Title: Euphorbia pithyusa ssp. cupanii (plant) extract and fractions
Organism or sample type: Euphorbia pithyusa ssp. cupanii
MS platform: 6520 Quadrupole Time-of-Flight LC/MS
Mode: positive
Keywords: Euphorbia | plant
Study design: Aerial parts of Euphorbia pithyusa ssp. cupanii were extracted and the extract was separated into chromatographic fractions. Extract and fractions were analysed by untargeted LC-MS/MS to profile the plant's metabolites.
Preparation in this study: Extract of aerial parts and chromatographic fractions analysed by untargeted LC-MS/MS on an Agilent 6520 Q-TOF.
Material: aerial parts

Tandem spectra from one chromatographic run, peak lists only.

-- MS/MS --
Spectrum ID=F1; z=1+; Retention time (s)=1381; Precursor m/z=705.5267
    m/z (Th)    Rel. Int.
     138.045        0.452
     149.112        0.579
     183.118        0.440
     211.076        0.363
     223.146        0.485
     253.124        0.419
     281.159        1.000
     295.177        0.601
     334.203        0.396
     350.234        0.616
     351.207        0.708
     375.206        0.414
     403.240        0.349
     433.315        0.607
     463.296        0.478
     476.297        0.474
     515.328        0.831
     603.424        0.441

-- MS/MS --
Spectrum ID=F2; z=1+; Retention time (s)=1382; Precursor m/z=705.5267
    m/z (Th)    Rel. Int.
      97.039        0.482
     138.043        0.578
     167.085        0.619
     209.137        0.463
     211.078        0.373
     223.151        0.462
     295.173        1.000
     303.182        0.391
     321.194        0.773
     335.248        0.486
     351.203        0.474
     361.189        0.583
     375.203        0.696
     403.272        0.851
     501.315        0.443
     515.328        0.543
     533.373        0.732
     617.437        0.666

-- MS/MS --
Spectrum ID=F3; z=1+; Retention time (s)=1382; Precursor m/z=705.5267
    m/z (Th)    Rel. Int.
      79.028        0.672
      79.035        0.346
      92.038        0.315
      95.023        0.289
     109.116        0.422
     118.056        0.399
     138.045        0.489
     139.053        0.481
     153.069        0.329
     183.115        0.369
     291.176        0.306
     319.251        0.533
     349.192        0.362
     420.315        0.284
     445.281        1.000
     475.298        0.302
     599.422        0.474
     617.427        0.390

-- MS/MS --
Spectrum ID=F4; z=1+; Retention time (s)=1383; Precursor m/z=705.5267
    m/z (Th)    Rel. Int.
     121.034        0.754
     139.046        1.000
     149.103        0.630
     151.046        0.740
     183.108        0.820
     202.134        0.733
     223.139        0.887
     265.731        0.741
     303.163        0.783
     319.158        0.602
     337.171        0.633
     349.205        0.907
     389.202        0.743
     391.216        0.744
     403.252        0.601
     405.267        0.832
     487.276        0.707
     617.401        0.715

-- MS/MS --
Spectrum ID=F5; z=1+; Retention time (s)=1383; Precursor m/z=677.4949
    m/z (Th)    Rel. Int.
      79.024        0.546
      91.063        0.808
     139.045        0.911
     173.861        0.500
     209.125        0.734
     211.067        0.564
     223.142        0.489
     263.138        0.721
     277.223        0.483
     317.176        0.496
     375.199        0.663
     393.269        0.550
     519.367        0.650
     573.416        0.742
     613.405        1.000
     613.421        0.679
     631.414        0.736
     643.454        0.464

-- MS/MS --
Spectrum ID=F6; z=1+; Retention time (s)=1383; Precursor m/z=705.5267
    m/z (Th)    Rel. Int.
      79.022        0.432
     139.046        0.781
     153.062        0.448
     183.109        0.420
     198.060        0.510
     211.067        0.430
     223.142        0.516
     267.128        0.507
     281.145        0.494
     295.163        0.429
     311.156        0.306
     335.194        0.427
     361.220        0.326
     375.185        0.500
     377.237        0.479
     418.284        0.467
     463.273        1.000
     617.413        0.423

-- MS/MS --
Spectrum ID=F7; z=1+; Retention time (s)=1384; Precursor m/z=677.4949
    m/z (Th)    Rel. Int.
      57.077        0.429
      79.024        0.892
      80.027        0.553
     123.053        0.495
     139.045        0.304
     167.076        0.499
     223.140        0.349
     235.143        0.338
     261.143        0.292
     261.157        0.375
     267.129        0.565
     305.106        0.296
     365.203        0.332
     407.285        1.000
     407.296        0.311
     463.275        0.282
     519.378        0.343
     573.424        0.688

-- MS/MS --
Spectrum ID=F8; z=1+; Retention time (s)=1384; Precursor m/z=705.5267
    m/z (Th)    Rel. Int.
      79.024        1.000
      81.040        0.320
     139.046        0.562
     211.067        0.790
     221.125        0.268
     223.141        0.924
     267.128        0.272
     294.153        0.290
     317.144        0.291
     319.162        0.320
     319.236        0.260
     335.229        0.306
     351.187        0.282
     362.183        0.247
     445.268        0.363
     446.273        0.239
     463.274        0.477
     617.409        0.307

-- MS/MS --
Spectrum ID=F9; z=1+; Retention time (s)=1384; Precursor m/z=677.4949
    m/z (Th)    Rel. Int.
      79.023        0.177
      90.987        0.197
     139.047        0.803
     205.095        0.324
     211.069        1.000
     211.080        0.172
     318.186        0.162
     351.230        0.242
     351.242        0.148
     388.230        0.359
     407.283        0.159
     508.372        0.144
     519.373        0.357
     520.379        0.143
     573.422        0.529
     575.401        0.150
     613.421        0.220
     643.472        0.139

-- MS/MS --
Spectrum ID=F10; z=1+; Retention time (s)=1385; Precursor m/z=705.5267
    m/z (Th)    Rel. Int.
      79.027        0.838
     139.051        1.000
     153.069        0.737
     195.081        0.437
     211.076        0.702
     223.151        0.789
     247.154        0.956
     295.170        0.681
     303.182        0.607
     317.235        0.607
     333.191        0.513
     351.203        0.834
     362.193        0.899
     407.267        0.462
     417.256        0.613
     445.282        0.633
     463.295        0.815
     617.433        0.537

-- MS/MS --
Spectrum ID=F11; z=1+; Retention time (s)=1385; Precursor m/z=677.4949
    m/z (Th)    Rel. Int.
      79.027        0.379
     109.117        0.408
     138.043        0.245
     223.154        0.305
     255.775        0.229
     313.296        0.355
     317.191        0.475
     319.175        0.243
     331.212        0.441
     333.235        0.256
     407.307        0.251
     461.384        0.240
     507.385        0.258
     507.400        0.235
     519.394        1.000
     521.402        0.422
     573.443        0.534
     575.415        0.290

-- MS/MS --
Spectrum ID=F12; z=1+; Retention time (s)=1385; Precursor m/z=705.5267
    m/z (Th)    Rel. Int.
      66.019        0.357
      79.027        0.988
     138.044        0.484
     139.053        0.919
     183.117        0.321
     223.150        0.531
     247.150        0.562
     281.160        0.502
     321.191        0.370
     337.259        0.325
     362.199        1.000
     375.202        0.477
     391.268        0.326
     403.273        0.443
     459.305        0.335
     463.296        0.385
     599.422        0.321
     617.439        0.406

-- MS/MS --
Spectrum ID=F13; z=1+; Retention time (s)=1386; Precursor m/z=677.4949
    m/z (Th)    Rel. Int.
      85.112        0.396
     109.117        0.207
     139.053        1.000
     139.066        0.292
     161.115        0.211
     195.117        0.208
     211.076        0.267
     211.085        0.213
     261.171        0.344
     331.211        0.525
     331.231        0.227
     335.279        0.235
     365.254        0.346
     407.314        0.320
     507.398        0.308
     519.395        0.679
     573.448        0.371
     643.477        0.299

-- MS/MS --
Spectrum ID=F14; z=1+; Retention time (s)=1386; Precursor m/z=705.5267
    m/z (Th)    Rel. Int.
      79.026        1.000
     139.046        0.649
     153.063        0.260
     211.068        0.594
     223.141        0.274
     267.131        0.222
     295.162        0.216
     303.164        0.237
     319.166        0.379
     319.238        0.261
     375.188        0.241
     391.254        0.299
     403.255        0.297
     419.289        0.269
     463.273        0.333
     487.273        0.350
     599.398        0.209
     617.413        0.403

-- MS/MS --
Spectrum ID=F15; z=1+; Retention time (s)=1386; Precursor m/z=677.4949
    m/z (Th)    Rel. Int.
      79.064        0.147
      81.040        0.387
     107.058        0.409
     153.062        0.149
     207.113        0.153
     223.139        0.428
     263.141        0.148
     317.182        0.140
     351.224        0.178
     437.349        0.202
     459.245        0.172
     507.368        0.186
     519.374        1.000
     519.392        0.390
     519.418        0.133
     520.373        0.216
     573.423        0.558
     643.465        0.132

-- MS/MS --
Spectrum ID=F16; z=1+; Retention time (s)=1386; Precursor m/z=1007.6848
    m/z (Th)    Rel. Int.
     119.097        0.590
     293.184        1.000
     333.253        0.399
     347.190        0.327
     349.170        0.333
     389.248        0.416
     445.307        0.407
     485.296        0.989
     497.323        0.328
     515.388        0.642
     585.386        0.365
     609.384        0.483
     627.395        0.306
     651.399        0.371
     651.413        0.309
     659.424        0.485
     694.404        0.427
     699.455        0.371

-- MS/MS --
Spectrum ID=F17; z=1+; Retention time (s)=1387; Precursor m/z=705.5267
    m/z (Th)    Rel. Int.
      79.025        0.595
      81.042        0.232
     138.038        0.219
     139.048        1.000
     221.124        0.319
     223.140        0.274
     281.152        0.250
     311.157        0.223
     323.157        0.214
     335.231        0.288
     347.194        0.209
     353.171        0.220
     375.189        0.331
     391.256        0.461
     417.268        0.208
     475.276        0.446
     487.269        0.278
     599.395        0.253

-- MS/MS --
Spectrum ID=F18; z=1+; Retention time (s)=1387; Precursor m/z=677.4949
    m/z (Th)    Rel. Int.
      57.078        0.141
      71.094        0.198
      79.025        0.297
     113.143        0.092
     129.070        0.097
     139.047        0.122
     198.060        0.111
     209.125        0.095
     223.142        0.124
     239.101        0.117
     263.139        0.116
     335.267        0.124
     407.293        0.108
     507.372        0.162
     519.373        1.000
     519.412        0.103
     575.395        0.148
     585.422        0.091

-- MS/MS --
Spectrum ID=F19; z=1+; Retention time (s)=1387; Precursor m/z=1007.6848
    m/z (Th)    Rel. Int.
     265.154        0.680
     287.164        0.605
     413.239        0.547
     451.299        0.443
     477.299        0.474
     515.338        0.859
     523.270        0.643
     539.341        1.000
     539.360        0.465
     585.418        0.979
     597.352        0.673
     627.387        0.734
     629.369        0.443
     631.350        0.611
     648.437        0.537
     679.433        0.619
     699.447        0.733
     699.462        0.513

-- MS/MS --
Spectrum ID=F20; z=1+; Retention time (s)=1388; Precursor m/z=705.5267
    m/z (Th)    Rel. Int.
      79.027        1.000
      79.037        0.427
      83.099        0.597
     139.052        0.336
     167.083        0.557
     198.071        0.406
     223.150        0.454
     267.143        0.378
     309.189        0.398
     323.170        0.394
     335.242        0.681
     351.236        0.380
     362.194        0.643
     391.271        0.788
     403.273        0.687
     463.295        0.732
     487.293        0.483
     599.424        0.505

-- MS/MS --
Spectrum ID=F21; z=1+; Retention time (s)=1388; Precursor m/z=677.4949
    m/z (Th)    Rel. Int.
      85.113        0.145
     118.051        0.244
     125.146        0.222
     135.131        0.189
     149.151        0.210
     207.117        0.180
     211.080        0.123
     279.141        0.139
     295.218        0.101
     368.801        0.090
     491.407        0.132
     519.393        1.000
     519.415        0.256
     563.409        0.126
     563.429        0.149
     573.446        0.497
     613.447        0.116
     631.453        0.127

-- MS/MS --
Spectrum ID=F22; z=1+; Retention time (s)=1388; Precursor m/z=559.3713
    m/z (Th)    Rel. Int.
     135.131        0.055
     141.928        0.031
     178.052        0.031
     416.883        0.051
     437.327        1.000
     437.361        0.087
     437.389        0.055
     437.420        0.044
     437.438        0.021
     437.452        0.026
     559.368        0.230

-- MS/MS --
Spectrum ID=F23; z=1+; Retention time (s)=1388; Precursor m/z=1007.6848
    m/z (Th)    Rel. Int.
      55.065        0.616
     197.151        0.592
     197.160        0.442
     242.224        0.925
     242.241        0.447
     317.226        0.414
     446.286        0.839
     499.334        1.000
     499.354        0.597
     515.365        0.623
     539.363        0.658
     541.388        0.414
     551.363        0.602
     554.390        0.668
     559.359        0.539
     670.463        0.408
     685.423        0.422
     699.484        0.604

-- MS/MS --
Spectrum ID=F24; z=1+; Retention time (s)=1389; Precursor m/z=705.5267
    m/z (Th)    Rel. Int.
     138.037        0.798
     183.110        0.589
     211.068        0.439
     223.141        0.786
     229.164        0.513
     251.135        0.707
     253.114        0.660
     263.133        0.548
     291.166        0.426
     323.162        0.511
     373.243        0.703
     445.262        0.454
     463.276        0.982
     463.293        0.462
     475.274        0.836
     487.275        1.000
     488.278        0.459
     671.490        0.449

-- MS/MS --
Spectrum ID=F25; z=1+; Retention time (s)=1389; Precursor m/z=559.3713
    m/z (Th)    Rel. Int.
      51.990        0.058
      90.032        0.034
      90.039        0.031
     121.978        0.060
     178.173        0.050
     206.069        0.077
     258.163        0.034
     285.955        0.065
     299.047        0.107
     317.184        0.061
     352.651        0.074
     437.311        1.000
     437.351        0.165
     437.378        0.056
     437.398        0.041
     437.911        0.073
     438.450        0.064
     439.032        0.049

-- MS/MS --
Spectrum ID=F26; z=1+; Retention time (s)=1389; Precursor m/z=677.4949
    m/z (Th)    Rel. Int.
      57.077        0.260
      79.024        0.248
     107.095        0.125
     151.048        0.274
     181.092        0.300
     181.106        0.121
     207.107        0.340
     208.111        0.207
     211.066        0.311
     222.237        0.139
     225.082        0.269
     263.137        0.133
     313.284        0.269
     327.175        0.160
     421.301        0.236
     519.375        1.000
     519.405        0.197
     586.437        0.261

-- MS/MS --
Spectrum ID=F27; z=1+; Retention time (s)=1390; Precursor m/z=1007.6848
    m/z (Th)    Rel. Int.
      96.028        0.936
     315.201        0.452
     361.249        0.843
     413.238        0.508
     448.251        0.566
     479.270        0.489
     503.310        0.860
     512.313        0.587
     529.313        0.695
     555.339        0.554
     585.350        0.653
     609.351        0.673
     651.387        0.484
     665.438        0.520
     679.416        0.488
     693.470        1.000
     695.423        0.586
     699.463        0.485

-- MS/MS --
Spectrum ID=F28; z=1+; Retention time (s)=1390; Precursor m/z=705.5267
    m/z (Th)    Rel. Int.
      79.028        0.260
     139.050        0.508
     153.069        0.336
     207.119        0.232
     223.152        0.312
     239.143        0.295
     279.181        0.195
     303.183        0.299
     325.187        0.213
     333.192        0.405
     379.198        0.229
     391.270        0.279
     421.283        0.198
     435.265        0.271
     445.285        0.235
     463.289        0.269
     487.296        1.000
     617.431        0.582

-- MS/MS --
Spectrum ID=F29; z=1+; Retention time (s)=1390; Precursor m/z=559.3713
    m/z (Th)    Rel. Int.
     179.191        0.068
     329.880        0.091
     329.894        0.058
     423.055        0.104
     437.329        1.000
     437.363        0.158
     437.385        0.071
     437.411        0.037
     438.909        0.047
     555.263        0.150
     556.637        0.036
     559.371        0.451

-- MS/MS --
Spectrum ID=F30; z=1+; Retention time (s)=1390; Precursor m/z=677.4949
    m/z (Th)    Rel. Int.
      79.028        0.321
      85.114        0.131
      93.083        0.135
     207.119        0.292
     211.079        0.129
     263.147        0.354
     263.165        0.066
     335.214        0.110
     387.240        0.070
     393.285        0.098
     407.307        0.076
     501.386        0.113
     501.405        0.059
     517.414        0.119
     519.398        1.000
     519.441        0.120
     519.461        0.059
     643.490        0.072

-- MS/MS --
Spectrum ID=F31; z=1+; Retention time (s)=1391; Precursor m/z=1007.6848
    m/z (Th)    Rel. Int.
     145.119        0.894
     317.234        0.397
     377.183        0.565
     402.164        0.749
     412.423        0.429
     413.250        0.376
     458.331        0.450
     462.323        0.347
     499.371        0.466
     541.346        0.736
     565.343        0.753
     573.372        0.407
     589.381        1.000
     640.464        0.607
     651.419        0.732
     651.434        0.435
     655.418        0.360
     683.483        0.392

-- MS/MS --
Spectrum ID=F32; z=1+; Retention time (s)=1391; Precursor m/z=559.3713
    m/z (Th)    Rel. Int.
     107.063        1.000
     107.091        0.098
     107.108        0.044
     107.126        0.047
     241.136        0.309
     241.165        0.047
     386.202        0.176
     386.217        0.063
     437.328        0.299
     437.756        0.061
     437.803        0.063
     438.355        0.222
     438.373        0.128
     438.489        0.049
     441.450        0.033
     445.415        0.056
     515.321        0.065
     559.374        0.150

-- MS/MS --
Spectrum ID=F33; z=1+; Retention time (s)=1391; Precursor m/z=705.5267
    m/z (Th)    Rel. Int.
      79.029        0.177
     183.157        0.174
     198.068        0.177
     207.118        0.661
     211.076        0.274
     241.149        0.160
     317.231        0.224
     335.245        0.301
     351.205        0.209
     391.274        0.192
     403.272        0.188
     463.300        0.375
     487.297        1.000
     487.316        0.348
     504.407        0.172
     575.388        0.394
     599.419        0.198
     617.434        0.353

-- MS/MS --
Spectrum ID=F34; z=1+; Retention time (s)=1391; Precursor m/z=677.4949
    m/z (Th)    Rel. Int.
      62.992        0.050
     139.054        0.139
     185.096        0.112
     193.140        0.050
     207.118        0.148
     207.133        0.052
     263.181        0.048
     313.295        0.046
     405.302        0.042
     407.305        0.102
     449.354        0.050
     519.396        1.000
     519.416        0.319
     519.436        0.094
     520.402        0.052
     613.442        0.050
     643.486        0.116
     643.509        0.065

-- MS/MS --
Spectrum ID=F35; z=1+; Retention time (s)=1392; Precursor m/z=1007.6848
    m/z (Th)    Rel. Int.
     105.084        0.436
     289.197        0.443
     319.185        0.595
     333.226        1.000
     347.208        0.699
     414.300        0.578
     517.337        0.870
     529.391        0.972
     529.410        0.500
     537.317        0.564
     540.374        0.529
     549.380        0.465
     585.367        0.545
     626.449        0.478
     633.407        0.511
     654.399        0.442
     663.455        0.467
     667.486        0.768

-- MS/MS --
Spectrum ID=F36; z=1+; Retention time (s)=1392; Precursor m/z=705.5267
    m/z (Th)    Rel. Int.
      71.022        0.089
      96.028        0.092
     138.037        0.099
     153.061        0.120
     207.112        0.170
     253.116        0.149
     263.137        0.108
     281.146        0.084
     335.228        0.162
     423.244        0.091
     433.267        0.125
     463.274        0.101
     475.276        0.084
     487.275        1.000
     487.292        0.192
     487.319        0.104
     575.361        0.227
     617.408        0.088

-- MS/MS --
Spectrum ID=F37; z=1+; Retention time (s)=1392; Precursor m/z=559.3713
    m/z (Th)    Rel. Int.
     191.117        0.995
     191.129        0.543
     194.051        0.082
     244.121        0.350
     345.216        0.156
     345.231        0.097
     428.418        0.292
     437.234        0.795
     437.285        0.097
     437.314        1.000
     437.335        0.090
     437.353        0.235
     438.041        0.282
     438.066        0.116
     458.405        0.292
     458.430        0.122
     548.673        0.146
     559.365        0.117

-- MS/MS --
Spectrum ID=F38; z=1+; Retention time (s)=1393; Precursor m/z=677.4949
    m/z (Th)    Rel. Int.
      81.079        0.130
      95.097        0.061
     138.037        0.070
     139.047        0.067
     205.128        0.045
     207.109        0.191
     241.151        0.058
     263.134        0.123
     335.157        0.051
     357.176        0.063
     363.189        0.096
     365.231        0.056
     519.373        1.000
     519.407        0.128
     520.377        0.143
     613.417        0.070
     631.425        0.109
     641.440        0.049

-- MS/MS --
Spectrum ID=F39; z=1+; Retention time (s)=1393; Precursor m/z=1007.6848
    m/z (Th)    Rel. Int.
     275.175        0.747
     279.168        0.951
     331.203        0.460
     435.253        0.413
     445.260        0.847
     445.278        0.396
     448.251        0.606
     454.345        0.936
     473.216        0.382
     477.257        0.840
     527.343        0.389
     541.352        0.632
     555.366        0.499
     587.364        1.000
     669.398        0.397
     669.447        0.503
     681.429        0.420
     695.460        0.399

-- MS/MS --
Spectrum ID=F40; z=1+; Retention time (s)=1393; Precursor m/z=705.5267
    m/z (Th)    Rel. Int.
      83.098        0.067
     138.044        0.112
     241.165        0.074
     247.152        0.066
     263.148        0.188
     295.176        0.069
     319.252        0.085
     335.207        0.066
     335.243        0.146
     351.239        0.080
     391.274        0.085
     463.294        0.289
     463.317        0.075
     487.295        1.000
     487.339        0.101
     557.377        0.072
     575.389        0.209
     617.437        0.102

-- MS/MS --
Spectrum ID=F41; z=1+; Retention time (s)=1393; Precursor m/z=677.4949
    m/z (Th)    Rel. Int.
      67.067        0.057
      79.028        0.098
     139.053        0.159
     149.075        0.069
     181.102        0.060
     221.135        0.074
     263.149        0.063
     273.171        0.051
     313.298        0.047
     319.178        0.084
     419.268        0.067
     519.395        1.000
     519.435        0.122
     519.456        0.057
     573.444        0.083
     573.465        0.046
     602.430        0.054
     631.453        0.070

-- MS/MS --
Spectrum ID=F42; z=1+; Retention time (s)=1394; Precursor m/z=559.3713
    m/z (Th)    Rel. Int.
      95.862        0.117
     185.945        0.130
     225.807        0.314
     225.819        0.155
     225.836        0.031
     274.239        0.097
     296.259        0.624
     296.273        0.309
     437.334        0.181
     437.365        0.031
     469.710        0.087
     523.339        0.136
     523.363        0.074
     559.375        1.000

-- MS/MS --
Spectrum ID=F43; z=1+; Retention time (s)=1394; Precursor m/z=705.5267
    m/z (Th)    Rel. Int.
     139.046        0.238
     162.112        0.203
     207.110        0.350
     263.135        0.952
     263.148        0.185
     281.147        0.188
     319.239        0.211
     335.227        0.307
     391.255        0.309
     405.230        0.204
     423.244        0.316
     435.244        0.238
     463.274        0.673
     487.274        1.000
     557.353        0.489
     575.362        0.830
     599.395        0.314
     617.413        0.398

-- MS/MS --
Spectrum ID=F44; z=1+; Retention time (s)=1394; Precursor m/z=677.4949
    m/z (Th)    Rel. Int.
      79.022        0.080
      99.090        0.069
     138.039        0.081
     145.132        0.089
     153.063        0.151
     195.109        0.079
     207.110        0.276
     209.129        0.108
     263.134        0.095
     263.145        0.081
     391.216        0.111
     517.393        0.110
     519.375        1.000
     519.424        0.082
     520.372        0.081
     520.394        0.081
     631.425        0.087
     643.457        0.091

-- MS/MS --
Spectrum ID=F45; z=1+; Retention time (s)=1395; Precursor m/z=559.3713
    m/z (Th)    Rel. Int.
      71.082        0.416
      71.091        0.127
     219.975        0.157
     219.986        0.082
     231.129        0.168
     231.142        0.149
     312.204        0.204
     312.220        0.075
     368.850        0.129
     395.105        0.359
     437.310        1.000
     437.349        0.128
     437.769        0.200
     437.788        0.093
     437.800        0.143
     510.826        0.341
     510.848        0.179
     510.872        0.075

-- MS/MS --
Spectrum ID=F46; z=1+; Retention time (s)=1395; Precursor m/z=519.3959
    m/z (Th)    Rel. Int.
      79.063        1.000
      79.080        0.192
      83.095        0.184
      95.094        0.700
      95.102        0.280
     121.112        0.282
     123.053        0.547
     135.126        0.292
     263.141        0.314
     263.155        0.152
     313.285        0.391
     330.988        0.242
     335.262        0.651
     335.278        0.548
     409.373        0.241
     451.403        0.178
     451.422        0.158
     454.803        0.244

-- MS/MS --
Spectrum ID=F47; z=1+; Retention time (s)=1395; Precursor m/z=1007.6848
    m/z (Th)    Rel. Int.
     150.158        0.197
     209.074        0.203
     364.155        0.323
     373.253        0.310
     415.252        0.397
     517.327        0.232
     527.281        0.306
     537.323        0.201
     538.156        0.263
     553.362        0.518
     553.391        0.216
     555.359        0.233
     557.345        0.240
     581.337        0.331
     597.348        0.208
     597.375        1.000
     597.421        0.232
     692.405        0.235

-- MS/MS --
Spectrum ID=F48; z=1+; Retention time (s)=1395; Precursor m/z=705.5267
    m/z (Th)    Rel. Int.
      93.080        0.169
     139.045        0.168
     223.141        0.147
     263.134        0.354
     263.148        0.146
     317.221        0.176
     319.220        0.137
     319.232        0.203
     335.157        0.598
     335.173        0.201
     335.229        0.295
     351.190        0.161
     475.277        0.176
     487.274        1.000
     557.349        0.420
     575.359        0.595
     575.384        0.156
     617.409        0.140

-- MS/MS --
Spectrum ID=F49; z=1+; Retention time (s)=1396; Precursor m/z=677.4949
    m/z (Th)    Rel. Int.
      79.024        0.091
     116.056        0.096
     116.067        0.046
     139.046        0.124
     149.066        0.135
     207.109        0.190
     207.125        0.044
     251.137        0.081
     290.161        0.047
     313.280        0.154
     331.204        0.078
     335.263        0.051
     339.358        0.046
     493.357        0.048
     519.373        1.000
     573.416        0.072
     613.418        0.045
     631.420        0.096

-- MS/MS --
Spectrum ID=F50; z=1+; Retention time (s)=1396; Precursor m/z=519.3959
    m/z (Th)    Rel. Int.
      55.062        0.292
      57.078        0.750
      57.085        0.338
      67.062        0.368
      81.078        1.000
      81.110        0.046
     105.042        0.682
     105.059        0.138
     105.068        0.075
     105.087        0.063
     123.126        0.460
     123.136        0.236
     123.158        0.045
     233.200        0.200
     259.215        0.102
     319.853        0.072
     361.208        0.206
     408.341        0.049

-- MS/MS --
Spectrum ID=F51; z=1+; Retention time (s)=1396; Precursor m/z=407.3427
    m/z (Th)    Rel. Int.
      57.079        0.367
      57.086        0.190
      76.909        0.097
      83.058        0.326
      91.065        0.153
      91.076        0.083
     105.080        1.000
     105.091        0.332
     105.099        0.161
     107.096        0.302
     131.095        0.107
     133.110        0.396
     133.119        0.166
     135.126        0.195
     161.107        0.257
     179.116        0.428
     179.130        0.102
     393.037        0.129

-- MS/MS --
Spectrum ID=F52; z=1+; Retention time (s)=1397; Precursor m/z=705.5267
    m/z (Th)    Rel. Int.
      79.028        0.184
     162.079        0.141
     198.070        0.288
     207.118        0.362
     211.075        0.123
     263.149        0.281
     317.229        0.127
     391.274        0.184
     407.269        0.128
     435.262        0.178
     447.265        0.137
     463.298        0.240
     475.295        0.128
     487.295        1.000
     487.312        0.268
     488.296        0.145
     557.377        0.229
     575.387        0.575

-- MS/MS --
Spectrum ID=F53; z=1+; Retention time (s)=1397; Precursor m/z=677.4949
    m/z (Th)    Rel. Int.
      57.044        0.106
      57.080        0.100
      83.098        0.068
     125.111        0.123
     138.044        0.083
     211.078        0.150
     263.152        0.080
     267.145        0.077
     277.166        0.068
     279.253        0.093
     282.164        0.084
     335.170        0.111
     387.241        0.102
     519.397        1.000
     519.419        0.276
     519.439        0.126
     573.447        0.091
     643.491        0.078

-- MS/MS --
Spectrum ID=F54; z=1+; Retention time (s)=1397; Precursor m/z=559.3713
    m/z (Th)    Rel. Int.
      53.039        0.096
      53.048        0.030
      72.876        0.184
     164.058        1.000
     164.092        0.112
     164.103        0.069
     164.114        0.054
     175.985        0.038
     250.136        0.185
     250.154        0.043
     250.168        0.037
     262.315        0.289
     291.295        0.064
     293.886        0.066
     305.175        0.071
     305.194        0.046
     438.052        0.092
     531.082        0.102

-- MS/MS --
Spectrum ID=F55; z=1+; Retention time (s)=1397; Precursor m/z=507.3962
    m/z (Th)    Rel. Int.
      57.042        0.127
      57.082        0.488
      57.087        0.220
      67.065        0.426
      69.082        1.000
      81.082        0.852
      81.090        0.471
      81.101        0.120
     123.132        0.213
     123.145        0.094
     153.870        0.112
     195.115        0.386
     195.132        0.154
     210.884        0.095
     251.145        0.197
     253.925        0.166
     454.955        0.167
     457.155        0.299

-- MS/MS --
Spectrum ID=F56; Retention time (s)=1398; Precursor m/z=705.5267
    m/z (Th)    Rel. Int.
     117.108        0.192
     121.118        0.211
     139.053        0.483
     207.121        0.169
     211.077        0.255
     223.154        0.292
     263.146        0.285
     293.232        0.261
     335.244        0.260
     373.261        0.174
     463.296        0.639
     487.298        1.000
     487.319        0.216
     557.382        0.327
     575.386        0.302
     575.401        0.184
     599.418        0.186
     671.512        0.236

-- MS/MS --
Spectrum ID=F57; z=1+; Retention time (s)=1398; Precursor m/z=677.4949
    m/z (Th)    Rel. Int.
      79.028        0.169
     207.120        0.226
     223.151        0.168
     263.144        0.227
     313.294        0.299
     313.306        0.108
     319.178        0.103
     331.212        0.101
     335.162        0.105
     387.238        0.236
     449.350        0.193
     519.398        1.000
     519.421        0.320
     519.440        0.116
     631.447        0.630
     631.471        0.160
     631.495        0.099
     643.484        0.352

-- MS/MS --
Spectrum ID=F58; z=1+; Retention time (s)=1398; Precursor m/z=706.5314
    m/z (Th)    Rel. Int.
     135.057        0.352
     199.073        0.535
     293.125        0.436
     293.160        0.427
     323.167        0.444
     343.116        0.604
     378.219        0.402
     417.256        0.397
     434.287        0.413
     460.301        0.358
     487.297        1.000
     488.296        0.875
     488.336        0.671
     516.368        0.385
     558.374        0.697
     576.392        0.613
     578.404        0.465
     600.426        0.485

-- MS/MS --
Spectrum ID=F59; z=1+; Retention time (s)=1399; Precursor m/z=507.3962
    m/z (Th)    Rel. Int.
      67.065        1.000
      67.089        0.064
      82.953        0.072
      82.961        0.042
      92.899        0.060
      92.908        0.037
     155.124        0.233
     155.137        0.112
     155.144        0.095
     319.945        0.068
     327.125        0.064
     401.328        0.234
     401.341        0.132
     401.369        0.056
     401.397        0.024
     427.413        0.145
     427.436        0.057
     449.399        0.048

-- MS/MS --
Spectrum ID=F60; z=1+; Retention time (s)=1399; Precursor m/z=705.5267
    m/z (Th)    Rel. Int.
     138.044        0.263
     207.120        0.205
     211.075        0.262
     211.084        0.182
     263.148        0.174
     281.158        0.173
     335.243        0.168
     423.261        0.253
     435.266        0.530
     447.264        0.538
     475.301        0.165
     487.296        1.000
     487.320        0.394
     504.404        0.207
     557.375        0.241
     575.388        0.320
     599.422        0.200
     617.439        0.249
